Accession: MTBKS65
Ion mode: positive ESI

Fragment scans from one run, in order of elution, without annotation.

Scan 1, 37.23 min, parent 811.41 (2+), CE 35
strong (>30%): 736.67 680.46
medium (5-30%): 788.26 679.80 666.22 737.54 1165.55 1164.57 722.64 727.93 1065.50 793.99 1222.52 793.10 1066.60
weak (<5%): 723.43 801.70 1221.57 789.11 1166.56 994.60 780.20

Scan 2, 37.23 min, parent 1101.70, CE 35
strong (>30%): 665.29 647.24 1083.60
medium (5-30%): 1043.37 485.28 607.36 970.55 891.47 486.32 892.47 339.31
weak (<5%): 514.29 504.23 859.49 632.40 745.26 372.25 988.41 875.31 874.33

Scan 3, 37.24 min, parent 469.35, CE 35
strong (>30%): 331.10 451.32 411.30 423.22 428.27 330.04 433.34 396.95 399.30
medium (5-30%): 424.15 266.24 415.61 453.03 413.20 245.21 371.23 324.39 459.77 434.67 231.31 333.24 450.52 383.46 215.74 283.25 377.30 352.19 390.57

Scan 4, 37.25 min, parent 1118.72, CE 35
strong (>30%): 1100.46 1008.68 795.49
medium (5-30%): 666.22

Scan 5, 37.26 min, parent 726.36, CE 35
strong (>30%): 609.30
medium (5-30%): 608.23 707.62 685.45 627.63 552.21 602.93 681.47 634.62 667.22 694.49 692.00 611.22 628.56 563.26 636.59 709.34 679.34
weak (<5%): 413.32 646.01 708.51 554.44 472.97 485.28 585.57 430.27 465.64 612.56

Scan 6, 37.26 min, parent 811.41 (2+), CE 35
strong (>30%): 736.68 680.13
medium (5-30%): 737.48 666.16 788.23 1165.55 722.80 1164.52 680.99 788.97 794.13 793.31 1222.59 1066.39
weak (<5%): 1065.44 1221.69 994.56 1166.63 801.42 723.55 727.69 802.29 995.56 671.49 666.96 1223.58 728.38 456.27

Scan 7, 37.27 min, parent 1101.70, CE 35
strong (>30%): 665.27 1083.56 647.33
medium (5-30%): 1043.57 485.27 607.29 891.49 970.53 892.45 339.17 486.23 988.40 504.32
weak (<5%): 619.52 1073.44 632.42 536.15 598.30 514.23 873.48 834.36 391.37 859.34

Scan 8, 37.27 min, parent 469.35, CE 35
strong (>30%): 331.30 332.31 453.22 428.00 341.24 240.14 460.91 443.48 408.33 413.25
medium (5-30%): 378.62 161.30 451.43 425.95 317.09 189.05 198.16 433.39 397.24 328.93 423.83 381.92 411.21 307.14 342.56 403.32 268.55 393.01

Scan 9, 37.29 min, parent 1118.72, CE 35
strong (>30%): 339.21 815.03 1035.70 1032.69
medium (5-30%): 795.21

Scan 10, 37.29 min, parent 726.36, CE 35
strong (>30%): 609.29 608.04
medium (5-30%): 709.16 627.47 564.06 613.64 707.68 685.32 310.90 680.08 563.05 375.29 626.14 657.39 598.32 631.13 682.41
weak (<5%): 605.92 702.08 653.88 664.20 614.45 697.91 413.51 303.94 545.44 383.04 328.25

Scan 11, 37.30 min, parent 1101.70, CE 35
strong (>30%): 665.35 647.35 1083.59
medium (5-30%): 1043.37 485.32 607.32 486.32 891.50 391.18 892.48 988.42 664.75 970.60 339.26
weak (<5%): 598.25 632.39 834.33 536.16 745.29 504.27 637.39 1073.60 514.16 372.02

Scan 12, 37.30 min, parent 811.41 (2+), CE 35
strong (>30%): 736.66 680.18
medium (5-30%): 737.47 722.69 788.15 666.24 1165.58 1164.61 680.98 789.13 793.65 1065.52
weak (<5%): 1221.53 801.78 1066.49 1222.52 994.43 727.80 308.27 667.02 1166.61 995.59 1223.66 792.70 723.46 794.59 728.61

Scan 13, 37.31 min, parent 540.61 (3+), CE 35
strong (>30%): 522.40 389.26 528.76 358.22 288.23 736.55 422.12 489.40 511.57 282.77
medium (5-30%): 481.25 404.72 523.40 318.13 520.13 504.72 609.30 267.96 807.53 242.22 440.09 368.20 509.08 500.62 512.25 812.34 162.07 284.02

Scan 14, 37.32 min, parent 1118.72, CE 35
strong (>30%): 618.04 664.50 666.50 681.35

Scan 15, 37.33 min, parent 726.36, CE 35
strong (>30%): 609.40 608.40 703.16 634.66
medium (5-30%): 684.60 685.26 708.27 706.72 605.81 698.53 707.63 413.35 518.28 384.20 607.28 686.67 382.49 627.70 614.81 465.22 585.22
weak (<5%): 369.51 223.97

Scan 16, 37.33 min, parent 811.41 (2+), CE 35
strong (>30%): 737.00 736.33 680.07 1164.55 788.11
medium (5-30%): 722.63 793.39 1165.60 681.01 666.53 1065.56 1221.55 665.77 801.75 1222.56 1066.46 994.48 788.94 727.75 1166.62
weak (<5%): 723.51 456.24 308.29 728.40 1223.60 439.24 538.27 794.37

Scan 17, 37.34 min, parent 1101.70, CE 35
strong (>30%): 665.33
medium (5-30%): 1083.63 647.31 485.29 1043.53 607.28 486.19 970.53 892.39 891.42
weak (<5%): 504.33 988.53 339.21 745.45 598.29 372.21 834.40

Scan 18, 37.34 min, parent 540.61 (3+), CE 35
strong (>30%): 523.05 736.29 540.23 532.28 247.19
medium (5-30%): 281.07 327.42 451.04 371.56 482.21 368.13 253.33 485.28 444.10 484.52 439.42 427.37 309.95 482.98 424.19 355.31 389.13 467.43

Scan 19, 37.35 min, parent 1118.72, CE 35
strong (>30%): 665.93 396.83 1099.50 1093.62 959.44 890.63 487.57 954.60

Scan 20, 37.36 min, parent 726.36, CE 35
strong (>30%): 608.51 609.41
medium (5-30%): 707.68 568.33 689.53 685.28 682.91 293.15 614.44 520.88 708.29 465.50 703.47 334.21 711.16 319.37 693.23 687.29 596.52
weak (<5%): 627.34 220.29 613.52 587.40 332.33

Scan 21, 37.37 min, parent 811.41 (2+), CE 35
strong (>30%): 736.64 680.15
medium (5-30%): 737.48 1164.64 1165.65 788.58 666.14 722.80 681.03 787.92 793.78 1222.68 793.05 1221.60 1066.46 1166.66
weak (<5%): 1065.51 727.77 666.94 728.55 801.72 995.56 308.27 723.62 994.47 1067.36 671.28 456.23

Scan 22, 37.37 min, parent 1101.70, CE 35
strong (>30%): 665.34
medium (5-30%): 1083.57 647.36 1043.39 485.30 607.39 970.49 486.34 891.30
weak (<5%): 339.25 892.38 504.27 391.32 745.22 637.41 988.41 372.31 357.16 834.33

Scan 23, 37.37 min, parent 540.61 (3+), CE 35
strong (>30%): 529.29 419.20 497.04 405.31 482.79
medium (5-30%): 481.17 285.58 422.48 326.95 434.94 428.36 495.04 525.71 471.91 435.64 257.23 433.13 374.11 512.67 270.17 526.46 523.01 402.08 389.09 509.23 162.21 401.16 340.77

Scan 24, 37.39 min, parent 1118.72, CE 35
strong (>30%): 577.46 444.02 890.57 1101.18 681.99
medium (5-30%): 1023.62

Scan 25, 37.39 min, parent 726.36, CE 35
strong (>30%): 609.36
medium (5-30%): 685.59 577.44 681.60 417.94 628.50 606.78 542.78 627.64 351.08 726.33 612.50 693.77 515.48 443.56 454.54 467.38 407.17 657.72 448.24 651.65
weak (<5%): 415.29 707.18 710.87

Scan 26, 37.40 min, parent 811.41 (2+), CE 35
strong (>30%): 737.00 680.57 736.33 679.86
medium (5-30%): 788.24 666.53 1165.66 1164.62 722.66 1066.55 1222.58 665.88 737.97 789.09 794.11 1065.56 1166.68 801.96 1221.61 723.49
weak (<5%): 793.19 994.42 727.82 538.47 728.71 1223.74 308.21 995.54

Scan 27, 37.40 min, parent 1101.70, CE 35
strong (>30%): 665.24 1083.54
medium (5-30%): 647.35 485.37 1043.41 607.32 892.33 891.47 339.24 970.46 486.39
weak (<5%): 988.51 504.25 745.40 1073.50 834.53 536.29 632.35 598.37 372.33 514.27 391.27

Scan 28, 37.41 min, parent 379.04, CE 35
strong (>30%): 310.99 310.01

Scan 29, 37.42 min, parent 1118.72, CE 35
strong (>30%): 624.38 1091.72 668.31 681.52 874.56
medium (5-30%): 776.38

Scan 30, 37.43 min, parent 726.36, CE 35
strong (>30%): 608.34 609.42 685.49 708.61
medium (5-30%): 563.51 696.45 646.89 597.52 665.96 533.10 540.67 692.15 549.43 543.49 314.29 680.20 614.77 654.51 707.32 700.58 663.79 639.53 709.41 303.13 606.61
weak (<5%): 220.27 627.68 474.57

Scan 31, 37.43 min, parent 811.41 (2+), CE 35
strong (>30%): 736.61 680.47
medium (5-30%): 679.82 737.44 722.67 788.58 1164.55 1165.60 787.82 666.57 1065.49 665.85 1221.60 794.12 793.22
weak (<5%): 1066.51 994.45 1222.58 802.20 1166.62 801.42 727.80 723.59 995.52 728.55 308.25 681.49

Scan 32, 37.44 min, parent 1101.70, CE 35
strong (>30%): 665.24 1083.69 647.28
medium (5-30%): 485.32 1043.43 607.34 891.38 970.55 486.32 892.46
weak (<5%): 504.36 339.34 514.26 1083.03 598.36 1073.58 859.38 372.16 536.27 988.48 632.38 391.18 637.31 730.33

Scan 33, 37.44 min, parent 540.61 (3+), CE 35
strong (>30%): 523.04 409.81 476.98 527.00 427.21 381.19 481.08 327.18 736.39 316.32 377.02 501.36 216.98
medium (5-30%): 808.38 681.66 522.23 180.17 509.34 407.32 364.47 416.51 275.19 341.38 221.01 512.33 349.06 471.11

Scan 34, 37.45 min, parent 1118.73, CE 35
strong (>30%): 1100.50 909.62
medium (5-30%): 608.38 664.56 505.20 870.41 668.56

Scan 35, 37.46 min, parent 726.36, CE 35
strong (>30%): 609.36 608.51
medium (5-30%): 690.51 708.15 685.49 709.07 272.28 400.32 680.51 689.63 706.77 627.59 687.63 520.19 590.83 688.90 563.89 443.19 556.61 657.19 411.76
weak (<5%): 347.43 653.52 546.38 365.20 663.41 433.29 521.52

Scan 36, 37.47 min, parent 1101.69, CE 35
strong (>30%): 665.32
medium (5-30%): 647.41 1083.58 1043.40 485.32 607.36 892.35 486.34 339.24
weak (<5%): 891.50 988.42 514.22 504.21 970.64 632.40 536.06 372.26 598.23 391.29 456.13 833.19

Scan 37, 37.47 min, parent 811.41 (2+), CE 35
strong (>30%): 737.03 736.34 680.47
medium (5-30%): 679.78 788.22 1165.60 722.72 1164.57 793.70 666.59 1065.47 1066.48 1222.56 789.04 1221.56 665.76 994.53
weak (<5%): 801.73 723.67 1166.60 727.66 738.06 792.79 681.42 728.28 308.37 456.10 995.56

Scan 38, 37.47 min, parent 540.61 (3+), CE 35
strong (>30%): 481.41 519.05 736.60 679.91 522.26 494.62 477.91
medium (5-30%): 523.06 388.92 395.41 512.37 257.54 452.24 392.51 267.30 483.44 369.42 433.87 378.00 410.98 495.50 450.58 383.11 521.24 513.49 407.19 230.58

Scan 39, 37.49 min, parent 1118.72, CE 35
strong (>30%): 649.38 372.54 1005.44 612.51 962.72 1026.48 1031.83 909.10
medium (5-30%): 1100.82 1092.04 877.55

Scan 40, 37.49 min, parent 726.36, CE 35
strong (>30%): 608.43 609.37 503.20
medium (5-30%): 708.43 382.03 612.60 669.37 685.40 514.33 703.13 690.53 417.31 444.96 674.29 349.22 611.09 525.89 511.13 498.58 680.17 701.67 629.58 569.54 532.51 709.14 542.82 220.52
weak (<5%): 621.73

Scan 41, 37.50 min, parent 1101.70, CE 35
strong (>30%): 665.25 647.28
medium (5-30%): 1083.66 485.27 1043.38 607.27 891.36 339.10 504.18 486.18
weak (<5%): 892.54 372.32 970.31 598.34 745.37 391.12 632.30 357.15 1073.63 536.20 514.33 1083.06 988.50

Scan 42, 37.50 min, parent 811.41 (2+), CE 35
strong (>30%): 736.73 680.46
medium (5-30%): 737.54 788.24 679.78 666.20 1165.56 1164.49 723.05 793.97 1222.66 1066.54 1065.55
weak (<5%): 793.14 1221.63 801.79 722.42 727.78 788.96 994.45 728.40 681.43 1166.65 538.26 667.05 1067.59 995.51 308.14

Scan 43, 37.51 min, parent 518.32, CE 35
strong (>30%): 500.33 184.17

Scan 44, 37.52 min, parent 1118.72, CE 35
strong (>30%): 836.58 1100.93 1014.76
medium (5-30%): 666.33 863.04 598.20 1046.40 488.12 661.29 963.06 817.10

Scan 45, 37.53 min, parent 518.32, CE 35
strong (>30%): 500.42 184.12

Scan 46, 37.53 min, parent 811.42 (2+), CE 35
strong (>30%): 736.63 680.14
medium (5-30%): 737.39 788.20 681.08 1165.54 666.14 722.65 1164.53 793.66 1065.46 1222.69 788.93 801.81
weak (<5%): 728.00 1066.52 667.02 1221.58 1166.62 995.45 723.42 794.56 994.46 738.03 308.22 792.81

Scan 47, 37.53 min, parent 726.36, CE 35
strong (>30%): 609.09 707.40 685.20
medium (5-30%): 627.61 609.70 620.01 607.79 683.01 628.50 599.36 626.51 410.36 479.46 708.52 650.24 294.21 415.57 639.68 700.69
weak (<5%): 431.38 585.46 381.23 278.36 597.27 652.09 487.18 579.20 623.07

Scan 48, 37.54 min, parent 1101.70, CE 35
strong (>30%): 665.28
medium (5-30%): 647.33 1083.70 485.34 1043.47 607.39 891.37 486.32 504.34 970.43 339.25 892.34
weak (<5%): 745.38 372.33 619.44 536.26 514.37 632.41 988.58 391.27 873.41 1073.62

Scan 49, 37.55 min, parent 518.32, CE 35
strong (>30%): 500.32 184.17

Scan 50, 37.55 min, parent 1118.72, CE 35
strong (>30%): 944.57 876.55 583.32 664.63 485.45 1072.66 666.72 658.95
medium (5-30%): 775.25

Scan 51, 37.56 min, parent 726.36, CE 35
strong (>30%): 609.36 608.35 708.50
medium (5-30%): 707.52 685.41 532.07 625.52 661.88 627.58 610.49 366.03 433.22 415.42 614.31 669.50 709.66 319.50 327.43 628.38 613.52 361.60 667.39 598.36
weak (<5%): 447.10 455.64 585.01 564.98 623.26
